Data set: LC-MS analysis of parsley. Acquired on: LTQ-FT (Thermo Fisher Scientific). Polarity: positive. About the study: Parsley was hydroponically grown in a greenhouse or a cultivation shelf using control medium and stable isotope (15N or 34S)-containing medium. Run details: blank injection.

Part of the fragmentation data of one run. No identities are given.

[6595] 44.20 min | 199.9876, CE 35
m/z:
158.839,182.164,84.001,111.074,111.992,181.007,83.069,176.856,114.920,122.060,129.006,98.056,121.076
Abundance:
100,5,2,2,2,2,2,2,1,1,1,1,1

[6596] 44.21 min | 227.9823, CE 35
m/z:
186.943,210.002,209.047,169.069,169.959,193.197,135.113,192.212,211.020,190.955,216.026,121.106
Abundance:
100,10,8,4,3,2,2,2,2,2,2,1

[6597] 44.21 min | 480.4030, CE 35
m/z:
462.500,439.042,261.205,278.984,406.043,444.847,422.135,463.514,456.694,348.332,354.227,306.173,394.897
Abundance:
100,36,32,29,24,24,22,14,13,9,9,7,6

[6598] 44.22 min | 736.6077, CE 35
m/z:
672.967,721.015,605.972,717.775,663.391,673.761,701.218,719.639,466.472,648.177,505.726
Abundance:
100,94,67,66,48,45,39,38,38,27,17

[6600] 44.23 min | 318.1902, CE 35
m/z:
300.076,282.720,301.073,276.938,255.058,232.977,236.913,227.097,286.822,215.164,274.147,183.072,273.294,220.944,95.122,308.686,150.153,262.041,255.926,275.127,303.122,96.987,136.969,187.048,241.839,190.940,184.880,175.080
Abundance:
100,42,34,26,24,10,8,7,6,6,5,5,5,5,5,4,4,4,3,3,3,3,3,3,3,3,3,2

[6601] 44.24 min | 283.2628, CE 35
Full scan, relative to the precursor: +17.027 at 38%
m/z:
265.239,247.234,94.972,135.090,149.110,163.191,122.942,109.015,236.971,267.050,97.075,213.230,177.211,151.126,241.255,120.877,209.005,241.949,165.084,111.129,80.975,268.247,168.841,92.894,191.115,225.051,130.915,198.971
Abundance:
100,40,22,20,14,12,10,9,8,7,7,6,6,5,5,5,5,4,4,4,4,4,4,3,3,3,3,3

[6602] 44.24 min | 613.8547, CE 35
m/z:
595.991,593.972,473.471,419.194,549.190,576.699
Abundance:
100,31,24,23,20,9

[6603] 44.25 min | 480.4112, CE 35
m/z:
462.146,398.417,420.198,427.124,465.967,434.014,382.811,293.059,357.872,167.028,274.338,352.385,464.462,342.267,418.331,462.936,328.268,439.788,289.277,391.120,471.840,147.060
Abundance:
100,57,41,40,36,34,29,27,25,21,21,20,19,19,18,18,17,14,13,12,12,12

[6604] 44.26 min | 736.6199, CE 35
m/z:
388.187,605.607,643.105,678.940,719.575,717.841
Abundance:
100,45,45,39,30,19

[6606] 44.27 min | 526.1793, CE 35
m/z:
508.714,509.352,515.375,171.053,348.076,463.324,466.346,422.918,479.977,373.213,165.905,250.130,413.751,507.578,499.922,315.298
Abundance:
100,99,55,38,36,36,36,32,30,30,25,25,22,11,8,7

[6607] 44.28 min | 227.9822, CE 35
m/z:
186.918,210.158,211.181,191.133,192.143,169.956,175.193,116.077,95.069,137.153
Abundance:
100,8,3,3,2,2,2,2,1,1

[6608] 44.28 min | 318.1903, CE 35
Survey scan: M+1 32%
m/z:
300.144,301.018,272.998,255.063,276.839,272.140,283.215,237.178,226.789,287.072,262.162,282.076,177.170,257.072,171.994,269.097,265.182,243.013,306.105,221.110,183.975,229.120,254.304,136.929,297.315,280.314,122.140,219.077
Abundance:
100,95,66,61,38,28,22,21,17,16,15,15,11,10,10,10,10,8,8,8,8,8,7,7,7,7,6,6

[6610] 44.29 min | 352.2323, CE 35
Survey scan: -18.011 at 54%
m/z:
334.208,288.755,335.026,292.940,123.013,179.230,114.934,191.125,307.087,238.105,121.154,172.928,336.335,140.948,222.116,312.915,170.186,262.890,156.907,194.136,108.919,113.124,290.237,306.176,309.029,107.145,254.188,278.079
Abundance:
100,69,49,21,20,16,16,12,9,7,7,7,7,7,6,6,6,6,5,5,5,5,5,4,4,4,4,4

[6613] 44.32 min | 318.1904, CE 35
m/z:
300.990,299.949,273.043,283.063,255.043,237.170,277.031,199.223,196.780,214.806,272.323,282.080,291.314,254.242,101.064,231.077,308.871,273.840,213.145,296.802,219.981,230.058,265.162,187.112,241.001,140.067,262.313,225.048
Abundance:
100,33,32,18,17,13,9,8,8,8,8,6,6,6,5,5,4,4,4,4,4,3,3,3,3,3,3,3

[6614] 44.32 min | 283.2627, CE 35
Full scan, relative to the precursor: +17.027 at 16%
m/z:
265.200,247.195,95.007,135.085,121.061,109.058,177.143,123.076,149.140,163.109,209.008,266.939,169.011,237.138,142.937,151.132,241.184,185.194,137.147,266.222,241.889,213.062,110.915,96.979,191.234,86.984,92.969,164.912
Abundance:
100,50,20,15,15,14,12,11,11,8,8,8,8,7,7,6,6,4,4,4,4,4,4,3,3,3,3,3

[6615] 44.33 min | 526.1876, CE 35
m/z:
508.825,507.956,511.863,480.201,468.667,367.665,405.454,457.245,482.272,200.064
Abundance:
100,58,56,44,34,24,15,14,13,9

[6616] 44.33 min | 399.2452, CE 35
m/z:
390.665,382.219,381.186,293.679,354.166,383.760,362.896,385.052,392.774,176.950,250.061,303.084
Abundance:
100,26,10,4,2,2,2,2,2,1,1,1

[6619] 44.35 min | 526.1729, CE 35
m/z:
508.465,503.790,311.351,517.046,509.474,479.910,347.020,451.326,494.123,281.224,484.796,490.149
Abundance:
100,41,33,22,16,12,9,9,8,7,7,6

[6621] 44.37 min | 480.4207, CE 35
m/z:
461.884,434.043,462.727,440.170,417.434,420.827,419.231,307.209,303.308,444.176,336.305,407.064,240.960,364.294,285.265,151.170
Abundance:
100,34,32,29,26,24,23,23,22,21,18,17,15,14,10,9

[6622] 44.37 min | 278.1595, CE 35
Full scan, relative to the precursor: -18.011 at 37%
m/z:
242.754,260.107,237.128,236.203,214.957,250.046,261.166,231.773,114.999,233.287,218.994,207.979,97.036,269.981,194.975,101.031,254.212,246.935,142.966,193.010,134.919,221.174,151.036,254.898,164.131,98.977
Abundance:
100,76,54,49,47,24,20,18,16,15,13,12,9,9,7,7,7,6,5,4,3,3,3,3,2,2

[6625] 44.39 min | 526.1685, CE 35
m/z:
479.718,508.450,460.485,480.352,509.337,413.890,500.984,406.884,490.341,471.937,405.350,390.138,452.443,482.994,308.298,392.459
Abundance:
100,85,53,53,45,28,28,25,23,18,16,15,15,14,14,10

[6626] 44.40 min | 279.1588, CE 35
m/z:
204.874,148.971,261.059,167.005,221.077,201.154,232.927,242.838,220.092,125.025,101.113,251.315,180.843,161.119,110.970,159.073,140.861,261.708,203.197,155.088,237.029,206.870,191.147,235.933,147.024,127.065,249.083
Abundance:
100,28,17,7,6,6,5,4,3,3,2,2,2,2,2,2,2,2,2,1,1,1,1,1,1,1,1

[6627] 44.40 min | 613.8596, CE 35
m/z:
541.008,535.316,586.242,567.663,550.952,594.155,544.844,375.767,595.676,577.651,358.065,572.961,481.339
Abundance:
100,67,63,56,54,51,41,30,21,21,21,21,17

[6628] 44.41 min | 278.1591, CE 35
m/z:
260.122,236.157,236.966,260.927,232.811,215.228,232.034,204.121,141.012,123.111,228.975,138.136,98.852,248.272,150.016,158.986,189.928,122.115,250.123,200.959,96.880,136.989,223.088,148.916,208.875,269.888
Abundance:
100,56,49,46,23,15,13,12,10,8,8,7,6,6,6,5,5,5,5,5,4,4,4,4,4,3

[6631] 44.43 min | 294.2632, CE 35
m/z:
249.061,276.050,100.972,253.074,234.149,172.911,123.096,258.205,229.270
Abundance:
100,7,3,3,3,2,1,1,1

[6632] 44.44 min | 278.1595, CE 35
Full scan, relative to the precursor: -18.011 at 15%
m/z:
259.978,236.241,260.960,237.056,243.111,203.870,249.776,232.961,243.975,229.174,215.141,219.179,123.042,217.948,170.929,234.292,156.088,100.909,201.183,125.110,187.023,235.233,143.031,247.153,115.878,183.184,263.991,208.162
Abundance:
100,47,46,39,33,27,18,18,16,16,14,13,12,12,11,9,8,8,7,7,6,5,5,5,5,4,4,4

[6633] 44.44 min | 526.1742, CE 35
m/z:
464.307,508.474,467.265,507.158,509.267,479.803,421.071,426.786,470.054,465.024,476.512,484.432,444.176,243.096,490.949,490.275,485.153
Abundance:
100,95,48,45,44,35,34,21,20,18,17,16,12,12,12,11,11

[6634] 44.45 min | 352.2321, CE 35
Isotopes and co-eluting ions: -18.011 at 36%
m/z:
334.230,288.735,311.159,130.976,122.927,111.019,124.963,289.345,294.169,219.854,292.976,141.061,317.378,202.249,181.217,268.056,337.139,268.918,204.031,292.182,310.189,112.844,229.809,275.036,114.993,309.073,239.223,252.310
Abundance:
100,38,34,28,25,20,17,17,15,15,14,14,11,8,8,7,7,7,7,6,6,6,6,5,5,5,5,5

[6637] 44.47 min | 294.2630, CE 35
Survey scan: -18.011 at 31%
m/z:
249.141,276.091,253.003,258.946,277.060,123.081,100.975,220.183,258.162,207.216
Abundance:
100,9,4,4,4,2,2,2,1,1

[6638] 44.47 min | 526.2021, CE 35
m/z:
508.027,508.975,490.072,483.857,466.986,484.801,442.125,407.966,496.014,314.840,482.842
Abundance:
100,67,37,25,21,16,15,14,14,13,8

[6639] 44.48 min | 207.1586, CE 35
m/z:
151.004,133.076,145.006,89.032,189.024,165.866,161.153,119.007,100.994,179.034,123.129,147.041,163.051,165.110
Abundance:
100,55,38,25,11,3,3,2,2,2,2,2,2,1

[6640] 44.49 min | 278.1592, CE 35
m/z:
204.845,149.015,261.121,167.032,233.076,220.066,221.238,237.229,243.158,133.049,95.062,251.318,165.028,263.991,179.025,201.176,162.939,262.021,155.063,237.963,173.166
Abundance:
100,18,13,5,4,4,3,3,3,2,2,2,2,2,2,2,1,1,1,1,1

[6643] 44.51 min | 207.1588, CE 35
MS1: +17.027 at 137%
m/z:
150.975,133.064,145.000,89.015,189.124,100.960,178.935,165.908,149.069,163.184,137.104,119.030,146.903,106.974
Abundance:
100,50,37,18,11,3,2,2,2,2,1,1,1,1

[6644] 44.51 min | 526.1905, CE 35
m/z:
508.903,508.239,376.900,501.227,437.141,493.686,490.289,430.389,399.419,515.958,388.373
Abundance:
100,69,18,18,12,12,11,8,7,7,6

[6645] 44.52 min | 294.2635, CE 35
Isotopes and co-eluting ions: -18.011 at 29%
m/z:
248.998,230.914,276.027,252.909,276.985,173.097,230.220
Abundance:
100,7,5,3,3,3,2

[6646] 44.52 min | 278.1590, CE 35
m/z:
204.759,148.991,261.186,243.168,221.243,166.984,109.059,234.962,94.937,233.028,262.291,117.046,201.008,120.972,238.064,181.008,122.953,104.937,85.015,219.082,161.880,144.991,132.890,219.820,215.067,216.196,124.959,135.099
Abundance:
100,50,30,9,9,9,7,6,6,6,6,6,5,5,4,4,3,3,3,3,2,2,2,2,2,2,2,2

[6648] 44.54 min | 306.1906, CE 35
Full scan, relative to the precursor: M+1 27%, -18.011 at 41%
m/z:
289.111,242.790,288.205,260.933,271.205,264.832,115.063,125.035,232.059,96.938,165.177,168.945,215.064,294.234,276.980,108.879,183.029,257.123,141.166,246.879,153.192,234.127,283.028,208.993,201.037,171.197,263.874,278.276
Abundance:
100,85,67,34,31,31,22,21,17,16,15,13,11,9,7,7,7,6,6,6,5,5,5,4,4,4,4,4

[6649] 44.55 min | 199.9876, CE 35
m/z:
158.885,181.099,111.098,182.091,98.035,97.001,68.998,80.996,122.033,83.030,84.108,107.952,183.149,100.047,95.032,112.026,177.015,120.866,81.983
Abundance:
100,3,3,3,3,2,2,2,2,2,2,1,1,1,1,1,1,1,1

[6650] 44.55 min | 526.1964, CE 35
m/z:
508.163,420.201,428.727,433.935,299.847,413.763,509.231
Abundance:
100,23,17,16,13,9,8

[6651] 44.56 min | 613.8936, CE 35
m/z:
596.231,524.092,554.624,514.575,515.368,566.969,358.209,599.345,416.083,445.706,577.961,417.193,569.823,309.996,568.068
Abundance:
100,89,64,53,38,36,29,29,28,28,27,24,21,16,13

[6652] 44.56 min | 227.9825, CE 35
m/z:
186.921,209.226,210.082,169.118,170.160,211.141,163.101,135.079,175.180
Abundance:
100,9,7,6,3,2,2,1,1

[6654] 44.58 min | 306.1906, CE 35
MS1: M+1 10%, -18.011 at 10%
m/z:
242.863,288.243,288.930,271.196,261.171,279.092,260.161,125.027,114.884,185.173,265.034,96.925,257.197,169.065,192.935,282.846,264.034,108.971,122.981,232.198,142.922,183.137,277.878,135.043,259.111,151.075,263.097,187.076
Abundance:
100,67,56,17,17,16,15,14,11,11,11,10,9,8,8,8,7,7,7,7,7,6,5,5,4,4,4,4

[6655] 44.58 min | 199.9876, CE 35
m/z:
158.848,182.048,181.092,122.111,83.073,96.022,163.047,112.072,124.986,97.085,107.980,68.987,98.047,182.886
Abundance:
100,2,2,2,2,1,1,1,1,1,1,1,1,1

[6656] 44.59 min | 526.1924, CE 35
m/z:
508.453,482.035,507.401,479.892,469.719,407.956,413.805,381.377,468.472,406.211,395.234,367.101
Abundance:
100,49,46,45,43,41,31,23,22,22,20,16

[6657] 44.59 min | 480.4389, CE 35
m/z:
462.010,462.820,375.006,439.057,370.170,448.916,407.774,435.160,419.307,435.911,406.356,385.269,434.361,379.307,156.192,318.852,425.306,185.230,429.181,197.163,445.156,444.508,371.014,241.084,221.269
Abundance:
100,82,77,76,65,59,48,45,43,36,36,31,31,31,29,28,27,25,24,23,21,21,20,20,20

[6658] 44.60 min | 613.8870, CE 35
m/z:
552.580,595.909,397.397,426.061,222.937,572.886,580.634,488.482,484.064,539.064,582.385
Abundance:
100,79,78,66,49,48,40,32,29,21,21

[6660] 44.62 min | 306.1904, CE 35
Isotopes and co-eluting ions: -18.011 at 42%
m/z:
289.025,288.073,242.772,260.313,264.990,232.129,114.874,245.008,142.849,165.208,96.973,193.008,261.168,245.981,241.734,247.023,276.033,137.070,150.122,187.198,240.955,207.100,215.038,171.892,257.002,211.110,123.149,107.885
Abundance:
100,51,48,23,21,14,13,12,9,8,8,8,6,6,5,5,5,4,3,3,3,2,2,2,2,2,2,2

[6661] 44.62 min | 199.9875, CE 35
m/z:
158.985,182.041,181.142,84.004,176.833,96.916,97.994,111.031,95.886,107.972,68.967,81.007,121.911,100.006,182.922,162.981
Abundance:
100,5,2,2,2,2,2,2,2,2,2,1,1,1,1,1

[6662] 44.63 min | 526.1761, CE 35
m/z:
508.528,467.331,497.414,376.385,293.310,510.338,503.031,498.557,438.486,466.398,489.946,457.823,413.993,479.494
Abundance:
100,30,19,17,17,16,14,14,12,11,10,10,9,9

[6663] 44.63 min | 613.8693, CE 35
m/z:
600.546,569.264,356.321,535.206,595.200,567.915,344.084,554.789,525.901,543.042,528.059,596.263
Abundance:
100,58,57,34,31,30,27,22,21,17,17,15

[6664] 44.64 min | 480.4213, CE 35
m/z:
417.110,462.198,408.902,444.502,399.260,368.259,438.843,227.132,433.925,442.110,457.793,463.199,166.868,170.143,395.048,223.132,456.156,180.976,379.424,307.940,421.112,345.381,331.349
Abundance:
100,92,82,61,54,49,45,42,38,37,36,33,30,29,28,27,23,23,22,21,19,18,16
